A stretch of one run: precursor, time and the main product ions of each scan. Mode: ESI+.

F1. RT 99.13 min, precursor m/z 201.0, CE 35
top, 60-100%: 154.7
mid, 5-25%: 159.7, 185.6
low, 0-5%: 182.8

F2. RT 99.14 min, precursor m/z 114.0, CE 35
top, 60-100%: 113.6

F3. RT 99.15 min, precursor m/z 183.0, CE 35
top, 60-100%: 182.6
low, 0-5%: 141.7

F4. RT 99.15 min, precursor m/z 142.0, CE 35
top, 60-100%: 141.7
low, 0-5%: 100.9, 138.8

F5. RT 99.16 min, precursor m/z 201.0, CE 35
top, 60-100%: 154.7
mid, 5-25%: 159.8, 182.8, 185.7

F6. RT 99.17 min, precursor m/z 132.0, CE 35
top, 60-100%: 131.6
low, 0-5%: 88.0, 110.9, 120.2, 122.9, 129.9

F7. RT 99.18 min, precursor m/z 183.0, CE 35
top, 60-100%: 182.6
low, 0-5%: 141.7

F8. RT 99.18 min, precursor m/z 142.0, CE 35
top, 60-100%: 141.7

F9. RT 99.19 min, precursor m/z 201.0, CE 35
top, 60-100%: 200.6
mid, 5-25%: 154.7
low, 0-5%: 159.8, 182.8, 185.6

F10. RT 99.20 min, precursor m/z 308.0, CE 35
top, 60-100%: 307.7
low, 0-5%: 265.6, 266.8, 279.9

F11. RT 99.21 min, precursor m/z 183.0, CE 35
top, 60-100%: 141.7

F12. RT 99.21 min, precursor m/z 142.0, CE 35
top, 60-100%: 141.7
low, 0-5%: 100.9, 114.0, 121.0, 124.9

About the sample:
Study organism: Solanum lycopersicum
Acquired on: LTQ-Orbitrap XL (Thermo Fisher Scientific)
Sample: cultivar: Micro-Tom; ecotype: Micro-Tom; dev stage: stage 1 fruit
Data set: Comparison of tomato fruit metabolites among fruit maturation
